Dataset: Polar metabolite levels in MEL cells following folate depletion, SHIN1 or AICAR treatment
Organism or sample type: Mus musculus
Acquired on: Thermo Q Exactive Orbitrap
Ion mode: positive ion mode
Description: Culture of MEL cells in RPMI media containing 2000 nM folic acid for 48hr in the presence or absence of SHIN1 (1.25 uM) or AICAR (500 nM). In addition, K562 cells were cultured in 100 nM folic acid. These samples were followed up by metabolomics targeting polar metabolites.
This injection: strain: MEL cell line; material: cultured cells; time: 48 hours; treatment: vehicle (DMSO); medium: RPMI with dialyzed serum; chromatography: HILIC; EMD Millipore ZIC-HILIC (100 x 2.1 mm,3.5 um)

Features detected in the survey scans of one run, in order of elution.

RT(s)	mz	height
591	211.057	4.4e5
591	131.047	3.3e5
591	480.114	3.0e5
591	410.093	2.4e5
591	82.014	2.1e5
592	353.097	2.7e5
593	222.030	1.8e6
593	389.122	1.5e6
593	395.162	1.4e6
593	264.048	1.0e6
593	263.055	8.4e5
593	148.069	8.1e5
593	129.139	7.3e5
593	86.096	6.7e5
593	366.025	3.4e5
593	505.084	3.1e5
593	375.091	2.6e5
596	427.120	3.6e5
597	304.060	3.1e5
598	263.050	8.0e5
598	345.106	4.6e5
598	284.033	4.2e5
598	286.069	3.0e5
598	383.094	2.1e5
599	360.150	2.3e5
600	139.055	1.9e6
600	340.028	1.3e6
600	263.088	1.1e6
600	398.083	9.7e5
600	88.039	7.9e5
600	116.034	6.4e5
600	166.063	5.4e5
600	152.072	4.5e5
600	264.055	3.8e5
600	358.122	3.7e5
600	336.141	3.3e5
600	560.080	3.3e5
600	435.101	3.0e5
600	371.119	2.9e5
600	92.047	2.2e5
601	280.103	4.3e5
602	324.093	7.3e5
602	274.069	7.1e5
602	365.105	3.5e5
602	74.024	3.1e5
605	306.082	4.4e5
605	166.014	3.5e5
605	192.068	3.5e5
605	210.035	3.3e5
605	112.112	2.5e5
605	375.086	2.5e5
605	166.059	2.5e5
605	197.092	2.3e5
605	346.075	2.2e5
606	339.121	5.3e5
606	361.103	2.9e5
606	291.130	2.9e5
606	271.104	2.6e5
607	270.045	1.3e6
607	166.064	1.2e6
607	166.077	9.7e5
607	450.118	4.7e5
607	175.024	4.7e5
607	511.117	3.7e5
607	215.223	2.9e5
608	287.159	3.1e5
609	277.151	1.3e6
609	158.165	6.6e5
609	166.081	5.6e5
609	361.052	5.1e5
609	450.020	4.6e5
609	184.141	4.1e5
609	269.049	3.3e5
609	348.071	3.1e5
609	144.983	2.5e5
609	491.034	2.4e5
609	74.060	2.2e5
609	181.083	2.2e5
610	310.113	2.3e5
612	205.082	1.2e6
612	489.115	9.3e5
612	167.068	8.1e5
612	256.095	4.2e5
612	273.120	3.1e5
612	249.064	2.7e5
612	244.049	2.6e5
612	450.006	2.5e5
614	259.093	1.6e6
614	773.153	1.0e6
614	215.016	7.4e5
614	377.159	5.1e5
614	315.059	4.2e5
614	210.061	4.1e5
614	166.083	3.5e5
614	574.146	2.8e5
614	262.567	2.6e5
616	138.055	1.9e6
616	630.072	1.4e6
616	164.129	1.2e6
616	422.037	9.4e5
616	405.010	9.1e5
616	625.116	8.4e5
616	168.066	4.4e5
616	166.015	3.1e5
616	652.054	2.8e5
616	323.109	2.3e5
617	324.059	9.9e5
617	292.103	2.8e5
618	144.066	6.2e5
618	274.092	3.5e5
618	224.077	3.4e5
618	112.051	3.1e5
618	126.055	2.3e5
621	260.053	1.6e6
621	615.155	1.0e6
621	302.087	7.6e5
621	235.093	5.5e5
621	336.093	3.6e5
621	205.046	3.1e5
621	171.005	2.4e5
622	356.130	4.1e5
623	276.119	7.8e5
623	201.051	6.1e5
623	231.061	5.3e5
623	233.066	5.1e5
623	215.067	4.7e5
623	215.055	2.4e5
623	282.035	2.1e5
625	191.067	1.8e6
625	177.051	6.9e5
628	213.048	8.9e5
628	257.234	7.5e5
628	258.120	5.9e5
628	155.045	5.7e5
628	241.031	5.6e5
628	216.051	5.3e5
628	271.028	3.9e5
628	221.113	2.8e5
628	207.098	2.8e5
628	251.041	2.7e5
628	192.087	2.6e5
630	187.072	4.4e5
630	868.139	3.2e5
630	186.040	3.1e5
630	411.068	2.8e5
630	232.141	2.6e5
630	206.066	2.4e5
632	137.046	3.9e5
633	349.055	9.3e5
635	234.077	9.4e5
635	193.082	3.7e5
635	227.067	2.8e5
635	164.067	2.4e5
637	260.197	6.7e5
639	262.104	6.7e5
639	221.077	6.5e5
639	278.087	5.4e5
639	204.051	4.0e5
639	268.104	3.1e5
639	400.146	2.6e5
642	149.056	1.2e6
642	257.077	9.0e5
642	265.103	5.4e5
642	222.983	4.6e5
642	174.040	3.6e5
642	192.051	3.4e5
642	329.062	3.2e5
642	128.034	3.2e5
642	292.103	2.8e5
642	236.077	2.7e5
642	173.056	2.5e5
642	422.976	2.5e5
642	207.062	2.4e5
642	319.161	2.2e5
643	338.077	1.4e6
644	187.035	1.5e6
644	349.074	6.3e5
644	150.998	5.7e5
644	248.088	3.9e5
644	243.027	3.8e5
644	169.025	3.3e5
644	244.045	3.1e5
644	283.019	2.8e5
644	143.045	2.8e5
644	231.062	2.2e5
644	395.094	2.2e5
646	344.119	7.0e5
646	223.075	3.6e5
646	240.143	3.3e5
646	201.040	2.3e5
647	335.074	1.7e6
647	357.056	2.6e5
648	294.082	1.1e6
648	245.077	4.2e5
648	254.087	3.9e5
648	266.087	3.7e5
648	292.067	3.2e5
648	260.077	2.6e5
648	264.072	2.5e5
651	203.053	1.9e6
